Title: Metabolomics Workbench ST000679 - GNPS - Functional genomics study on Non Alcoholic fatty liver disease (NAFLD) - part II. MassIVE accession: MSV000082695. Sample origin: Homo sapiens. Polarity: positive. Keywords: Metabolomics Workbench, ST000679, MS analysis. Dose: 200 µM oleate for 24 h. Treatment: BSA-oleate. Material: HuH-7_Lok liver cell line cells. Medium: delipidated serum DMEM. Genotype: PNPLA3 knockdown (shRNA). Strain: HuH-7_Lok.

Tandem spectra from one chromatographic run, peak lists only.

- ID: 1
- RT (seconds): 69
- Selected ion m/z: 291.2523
Ion m/z  height
59.0633  72
71.0908  47
85.1008  112
89.0617  515
121.1038  103
125.0007  84
133.0644  238
133.0856  248
151.0969  999
208.1423  135
214.0327  219
243.2526  175
256.1692  45
256.1828  90
263.1525  61
273.1716  216
273.2159  155
274.0915  124
274.1865  642

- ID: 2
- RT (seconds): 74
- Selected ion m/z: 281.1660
Ion m/z  height
123.0308  40
149.0219  658
150.0261  910
151.0279  999
205.0868  44
206.0868  98
207.0939  230
281.1661  323

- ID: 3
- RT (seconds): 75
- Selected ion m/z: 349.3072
Ion m/z  height
59.0624  500
71.0602  26
136.0626  25
137.0490  33
265.1613  52
266.1389  23
266.2057  23
332.2912  39
349.3069  999

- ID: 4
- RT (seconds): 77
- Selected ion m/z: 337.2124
Ion m/z  height
59.0632  999
133.0625  46
276.1392  58
279.0944  109
337.2141  930

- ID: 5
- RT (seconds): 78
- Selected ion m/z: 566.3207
Ion m/z  height
119.0824  12
120.0910  9
133.0660  34
133.0724  16
134.0719  41
135.0744  13
146.0236  10
146.9837  36
149.0266  10
223.1420  8
269.2116  14
279.1227  19
280.1241  38
288.2995  14
301.1482  15
383.2619  44
413.1942  12
414.1803  17
414.2018  29
415.2017  76
425.3363  6
493.2018  19
507.2334  100
507.2580  123
508.3607  45
531.2835  56
549.2531  13
549.2893  109
566.3246  999

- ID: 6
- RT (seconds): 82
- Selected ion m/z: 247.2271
Ion m/z  height
71.0882  112
85.0997  214
89.0633  172
95.0846  65
104.9981  34
107.0662  103
107.0740  269
146.0487  160
170.0866  86
188.0889  91
229.1240  200
229.1454  100
230.1342  201
230.1489  150
247.2236  999

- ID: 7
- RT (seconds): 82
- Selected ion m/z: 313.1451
Ion m/z  height
91.0540  824
115.0540  49
149.0218  999
172.1754  67
184.1080  71
205.0868  290
211.2001  44
239.0727  87
268.2652  841
295.2065  46
313.1479  701

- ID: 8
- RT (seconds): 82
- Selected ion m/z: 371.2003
Ion m/z  height
57.0725  12
59.0619  223
83.0517  20
88.1115  33
95.0529  14
101.0678  15
109.0263  11
109.0978  15
111.0468  11
129.0528  29
159.0233  40
166.1029  9
204.1490  18
215.0861  65
241.1742  22
267.0004  44
282.2454  27
318.2808  48
335.3042  93
336.2814  27
336.3088  102
353.3170  107
353.3396  26
355.0702  64
371.1966  999

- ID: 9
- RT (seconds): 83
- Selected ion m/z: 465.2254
Ion m/z  height
133.0630  21
184.0732  44
301.1291  27
405.1657  167
405.1857  67
447.3600  10
465.2243  999

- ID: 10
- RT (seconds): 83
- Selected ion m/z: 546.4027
Ion m/z  height
121.0654  13
133.0847  38
165.0894  13
177.1104  15
184.0730  136
247.2049  23
291.2328  62
335.2552  18
403.2291  71
529.3705  327
546.3972  999

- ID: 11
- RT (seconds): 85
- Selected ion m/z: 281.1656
Ion m/z  height
149.0229  495
150.0255  818
151.0272  999
205.0820  47
206.0876  86
207.0922  161
281.1655  282

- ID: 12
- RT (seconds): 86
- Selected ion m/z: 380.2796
Ion m/z  height
102.1276  999
195.1199  61
251.0500  87
279.1544  44
345.1868  55
345.2747  43
363.2776  57
363.3080  134

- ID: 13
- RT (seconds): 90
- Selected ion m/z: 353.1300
Ion m/z  height
74.0962  41
75.1059  8
102.0946  9
119.0837  13
123.0781  7
127.0898  17
133.0635  37
145.0991  14
161.0976  15
198.1221  12
199.1416  8
203.1400  21
240.1318  14
251.1843  9
252.0956  9
252.1494  59
252.1946  40
270.1068  15
270.1265  10
294.2032  5
312.2208  24
312.2374  10
336.2817  81
353.1312  999

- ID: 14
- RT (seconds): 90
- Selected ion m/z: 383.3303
Ion m/z  height
119.0845  22
157.1018  18
211.1402  12
247.2327  13
249.1459  12
282.1328  24
301.1426  302
383.3297  999

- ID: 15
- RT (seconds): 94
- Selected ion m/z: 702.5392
Ion m/z  height
133.0823  20
177.1091  15
184.0709  9
229.2128  11
282.2838  14
288.2829  14
309.1961  14
539.1879  25
539.2144  36
640.2891  12
642.2479  12
642.2988  191
667.3497  8
685.5067  126
702.5370  999

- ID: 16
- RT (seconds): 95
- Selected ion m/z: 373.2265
Ion m/z  height
59.0625  999
105.0711  65
133.0636  444
134.0703  396
144.0939  54
145.1034  43
159.1157  581
160.1217  640
205.1228  90
253.2324  57
271.9383  186
283.2612  167
284.2632  694
310.1925  111
328.2017  49
332.1525  115
355.2665  51
355.2878  51
356.1096  174
356.1934  384

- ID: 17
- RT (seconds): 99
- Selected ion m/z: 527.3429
Ion m/z  height
122.0711  180
229.2227  16
230.2142  10
301.1439  21
339.2969  13
376.3289  9
406.2794  231
467.1535  21
467.2515  10
468.2924  16
483.1822  11
484.2467  33
510.4069  66
525.6572  21
527.3414  999

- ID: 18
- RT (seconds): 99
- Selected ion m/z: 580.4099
Ion m/z  height
184.0730  300
301.1405  72
302.1442  75
522.3553  999
580.4031  237

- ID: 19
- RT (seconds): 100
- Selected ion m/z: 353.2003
Ion m/z  height
293.1789  999
294.1824  74
353.2040  164

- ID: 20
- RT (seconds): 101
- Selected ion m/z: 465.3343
Ion m/z  height
59.0616  300
209.0708  25
301.1530  12
315.1455  42
315.1644  14
383.2422  12
405.1906  27
407.2515  21
465.3329  999

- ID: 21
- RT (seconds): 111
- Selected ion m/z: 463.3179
Ion m/z  height
59.0641  103
88.1184  33
225.0993  18
299.2002  27
342.0105  80
343.1945  315
344.2009  33
344.2109  22
380.9496  15
427.2681  24
430.0735  24
430.1029  73
446.3640  33
463.3114  999

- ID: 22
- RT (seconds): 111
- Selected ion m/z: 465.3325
Ion m/z  height
59.0618  255
119.0863  19
145.1036  15
167.0638  16
197.0741  61
220.1226  102
223.1453  26
223.1566  15
225.0707  15
235.1483  314
237.1639  91
281.1044  30
299.1152  27
301.1421  30
313.1320  45
331.1453  184
343.1985  14
447.3940  13
465.3303  999

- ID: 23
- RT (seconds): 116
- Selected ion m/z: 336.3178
Ion m/z  height
89.0611  143
133.0843  70
151.0960  608
301.2879  86
319.2883  740
336.3187  999

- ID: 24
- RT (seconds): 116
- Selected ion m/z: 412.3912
Ion m/z  height
59.0623  289
59.0833  13
69.0797  21
214.1830  12
228.2035  25
246.1638  13
293.1916  14
324.3294  39
336.3264  15
352.3181  34
354.3613  21
377.2873  16
377.3380  22
412.3910  999

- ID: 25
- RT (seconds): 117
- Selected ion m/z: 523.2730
Ion m/z  height
59.0621  165
104.1048  22
105.1122  12
125.0016  12
184.0739  208
185.0765  47
255.1149  9
258.1050  12
463.2755  20
505.3464  83
505.4094  12
521.6368  29
521.6980  27
523.2704  999

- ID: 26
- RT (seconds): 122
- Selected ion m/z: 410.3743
Ion m/z  height
59.0619  327
351.2605  15
352.3121  22
410.3731  999

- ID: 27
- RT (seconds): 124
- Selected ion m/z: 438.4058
Ion m/z  height
89.0606  139
133.0859  232
177.1119  67
239.1493  999
421.3537  503

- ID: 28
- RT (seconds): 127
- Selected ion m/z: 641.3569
Ion m/z  height
111.0922  465
301.1443  22
565.4953  45
641.3594  999

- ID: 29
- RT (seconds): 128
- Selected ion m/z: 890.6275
Ion m/z  height
360.3628  999
890.6343  217

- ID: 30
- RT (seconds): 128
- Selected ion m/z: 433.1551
Ion m/z  height
135.0774  9
147.0204  23
147.1159  30
163.0126  16
175.0202  9
215.1437  28
223.0534  44
245.0014  45
271.2076  26
279.1132  45
318.2061  16
321.0285  112
335.1776  72
373.2169  10
377.0898  225
415.2069  15
416.2100  41
433.1526  999

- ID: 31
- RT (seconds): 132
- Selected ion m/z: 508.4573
Ion m/z  height
88.1119  204
226.0653  42
321.0251  50
322.0345  221
323.0252  51
323.0437  86
367.3123  81
377.0915  123
378.1009  344
379.0885  215
379.1088  282
404.1636  57
434.1619  161
435.1655  387
490.2099  47
491.2238  999
491.2779  109
491.2995  78
508.4568  779

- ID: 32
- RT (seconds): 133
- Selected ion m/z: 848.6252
Ion m/z  height
89.0599  6
133.0864  18
177.1100  10
265.1599  14
285.2759  6
316.3185  11
318.2941  17
549.4841  91
551.5002  11
553.2497  11
553.2799  8
569.2113  17
569.2373  41
570.1777  6
570.2317  121
575.5072  36
577.5180  33
603.5341  47
635.3953  18
766.4459  10
788.3750  20
830.4745  7
830.5193  41
830.5600  7
831.4286  10
831.5933  56
831.6240  19
831.6545  7
848.6290  999

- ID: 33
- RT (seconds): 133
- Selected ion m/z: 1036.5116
Ion m/z  height
119.0849  66
307.1090  47
397.2116  46
411.1780  42
506.3590  61
531.2799  999
548.3035  294
548.3274  44
1036.5154  352

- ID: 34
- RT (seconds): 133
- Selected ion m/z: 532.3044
Ion m/z  height
119.0855  999
120.0888  387
133.0645  199
134.0681  70
235.1466  41
236.1513  49
263.1263  80
264.1357  68
307.1180  72
308.1222  83
397.2026  76
398.2044  218
411.1817  65
412.1842  179
473.2649  68

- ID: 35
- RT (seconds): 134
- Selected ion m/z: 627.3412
Ion m/z  height
97.0764  208
203.1467  11
219.1668  29
219.1785  47
220.1708  10
220.1829  26
301.1412  43
301.1635  9
301.2125  16
349.2338  10
371.2278  32
371.2486  21
371.2673  15
567.1339  13
567.1838  15
567.2635  40
569.2360  17
609.5233  11
610.2601  38
610.2894  10
610.3395  13
610.3682  48
627.3452  999

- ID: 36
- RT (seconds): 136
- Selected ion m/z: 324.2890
Ion m/z  height
59.0594  33
99.0403  33
113.0596  29
131.0723  31
139.0103  39
149.0230  490
191.1880  68
205.0844  202
205.1015  35
223.1046  73
241.1544  68
271.2459  45
279.1579  544
282.1703  82
282.1954  27
289.1638  104
289.2422  28
306.1985  29
307.1815  29
307.2729  105
324.2879  999

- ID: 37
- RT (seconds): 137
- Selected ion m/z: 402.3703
Ion m/z  height
59.0609  111
97.0648  71
123.0829  80
127.1075  49
133.1032  67
156.9644  72
231.1366  66
301.1447  50
301.2139  999
342.3813  133
361.2323  589
367.2328  111
367.2910  138
367.3257  189
367.3397  83
379.2164  196
384.2339  85
384.3362  170
385.2937  141
385.3123  85
385.3335  141
385.3596  226
402.3717  353

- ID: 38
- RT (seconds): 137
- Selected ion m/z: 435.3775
Ion m/z  height
59.0620  999
80.9473  67
80.9556  45
84.0787  91
120.0847  82
127.0403  42
183.0486  236
229.0033  188
295.1958  342
375.1786  193
377.1401  145
377.1952  829
377.2143  432
395.2216  198
399.3177  100
399.3346  100
400.3174  149
417.2812  254
417.3288  153
417.3475  102

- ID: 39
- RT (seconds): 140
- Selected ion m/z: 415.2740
Ion m/z  height
119.0854  121
295.1943  999
296.1977  61
355.2187  229
355.2589  42

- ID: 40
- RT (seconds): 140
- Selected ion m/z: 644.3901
Ion m/z  height
165.0880  21
258.2502  13
300.2993  12
339.2837  62
393.2918  11
393.3068  27
458.3311  14
459.2747  27
459.2931  57
503.3678  243
503.3863  111
546.3506  57
584.3415  27
603.2269  12
626.3691  12
627.4690  22
627.4937  12
642.3507  16
644.3882  999
